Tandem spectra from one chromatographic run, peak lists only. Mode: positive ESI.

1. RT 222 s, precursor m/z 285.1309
>30%: 285.1309
10-30%: 212.1429
<10%: 86.0963; 211.1365; 138.1306; 120.0138; 60.9431

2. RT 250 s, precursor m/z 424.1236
>30%: 130.0651; 160.0757
10-30%: 146.0598
<10%: 132.0441; 383.1743; 224.0694; 188.0712; 85.0285; 393.1029; 117.0569

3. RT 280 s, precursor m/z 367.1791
>30%: 269.1057; 327.0777; 349.1687; 331.1567
10-30%: 287.1165; 343.8782; 229.0743; 292.1205; 241.1111; 251.0954

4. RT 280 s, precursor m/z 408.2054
>30%: 367.1790
10-30%: 385.1895; 349.1677; 269.1064; 229.0741; 331.1560
<10%: 247.0849; 408.2041; 287.1166; 368.1809

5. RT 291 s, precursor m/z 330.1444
>30%: 284.1388; 231.0755; 237.9088
10-30%: 213.0663; 90.9768
<10%: 330.1475; 242.9071; 266.1305; 224.8960; 232.2696

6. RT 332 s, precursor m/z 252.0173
>30%: 229.0006; 247.0115
10-30%: 230.0016; 230.9980; 229.0200; 228.0216; 248.0125; 228.0411
<10%: 131.0488; 252.0172

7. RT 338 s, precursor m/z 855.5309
>30%: 465.2521; 447.2454
10-30%: 488.2680
<10%: 466.2564; 483.2631; 448.2494; 855.5309

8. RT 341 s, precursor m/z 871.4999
>30%: 427.1913; 409.1817; 426.1850; 445.2019; 462.2065; 444.1955; 463.2120; 408.1754
10-30%: 424.1688; 440.1635

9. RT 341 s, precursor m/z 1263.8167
>30%: 855.5280; 465.2520; 447.2419
10-30%: 488.2682; 856.5315
<10%: 483.2631; 466.2560

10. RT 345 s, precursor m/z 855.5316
>30%: 465.2521; 447.2455
10-30%: 488.2679
<10%: 466.2563; 483.2622; 448.2471; 355.2637; 855.5291; 489.2700

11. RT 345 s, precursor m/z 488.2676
>30%: 465.2523; 447.2415
10-30%: 488.2686
<10%: 466.2564; 483.2626; 429.2306; 448.2463; 80.9480; 411.2202; 470.2569

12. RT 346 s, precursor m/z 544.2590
>30%: 426.1848; 408.1748; 404.1824
10-30%: 444.1955; 427.1900; 409.1817; 462.2078; 135.0031; 422.1895; 424.1680

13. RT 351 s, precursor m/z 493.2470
>30%: 465.2520; 447.2404
10-30%: 488.2674; 466.2574
<10%: 448.2442; 453.2552; 483.2639; 147.9297; 163.8148

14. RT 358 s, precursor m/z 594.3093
>30%: 594.3098
10-30%: 576.2991
<10%: 146.8701; 290.0742; 68.0572; 211.2666; 117.1208; 78.9718

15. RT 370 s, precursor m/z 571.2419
>30%: 289.1471; 293.0540; 158.9964; 307.1578; 177.0070; 199.0276; 275.0433
10-30%: 219.0178; 330.1735; 217.0387

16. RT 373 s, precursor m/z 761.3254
>30%: 321.0490; 293.0539; 261.0283; 279.0381
10-30%: 311.0645; 275.0435; 455.1081; 302.0550; 158.9961; 317.1782

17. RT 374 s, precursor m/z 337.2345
>30%: 337.2338
10-30%: 232.9286; 250.9386; 209.1323
<10%: 319.2415; 227.1431; 214.9167; 84.9598; 273.9561; 95.0853

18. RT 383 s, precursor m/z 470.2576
>30%: 447.2415; 429.2313
10-30%: 470.2567; 465.2518; 411.2196; 448.2453
<10%: 80.9480; 430.2352; 452.2444

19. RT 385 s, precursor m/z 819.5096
>30%: 447.2413; 429.2312
10-30%: 470.2575; 465.2515; 448.2443
<10%: 430.2342; 355.2629; 411.2211; 452.2472; 471.2579

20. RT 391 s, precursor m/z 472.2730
>30%: 449.2568; 431.2454
10-30%: 472.2721
<10%: 413.2341; 450.2599; 467.2670; 80.9478

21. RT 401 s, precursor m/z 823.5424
>30%: 449.2569; 431.2518
10-30%: 467.2675; 472.2729
<10%: 450.2604; 413.2368; 823.5437; 432.2466; 415.2819; 490.2871

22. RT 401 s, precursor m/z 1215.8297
>30%: 823.5383; 449.2569
10-30%: 431.2463; 824.5415; 467.2675; 472.2730
<10%: 450.2603; 805.5289; 490.2831; 413.2350

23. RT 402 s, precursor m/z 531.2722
>30%: 429.1929
10-30%: 373.1667; 413.1980; 411.1824; 447.2033; 431.2084
<10%: 430.1964; 391.1761; 396.1823; 393.1807

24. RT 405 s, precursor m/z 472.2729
>30%: 449.2567; 431.2443
10-30%: 80.9478; 413.2354; 467.2672; 472.2694
<10%: 450.2602; 437.2629; 395.2265; 432.2511

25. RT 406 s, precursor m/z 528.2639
>30%: 446.2124; 428.2012; 410.1946; 411.1989; 429.2103; 255.2103
10-30%: 447.2118; 135.0030; 426.1853; 408.1764

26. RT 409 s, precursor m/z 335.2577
>30%: 335.2543; 81.0699; 95.0856; 93.0699; 67.0544; 109.1013
10-30%: 261.2209; 107.0855; 135.1167; 121.1014

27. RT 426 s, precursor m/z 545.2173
>30%: 471.1812; 453.1709
10-30%: 494.1973; 317.1784
<10%: 228.9782; 472.1848; 454.1744; 397.1433; 210.9678; 335.1896

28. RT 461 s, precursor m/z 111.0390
>30%: 87.0041; 97.0095
10-30%: 88.0042; 96.0092; 98.0070
<10%: 71.9566

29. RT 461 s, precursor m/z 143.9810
>30%: 121.9661; 79.0178; 88.0231
10-30%: 62.9293
<10%: 103.9555; 56.9651; 70.0126; 102.0338; 111.0392; 120.9650

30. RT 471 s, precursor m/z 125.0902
>30%: 125.0906; 83.0604
<10%: 107.0602; 84.0442; 90.0195

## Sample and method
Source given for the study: Mammalia
MS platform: Q Exactive
Extract: 50% methanol
Method: LC-MS/MS, Q Exactive, DDA
Material: in vitro digested food
Title: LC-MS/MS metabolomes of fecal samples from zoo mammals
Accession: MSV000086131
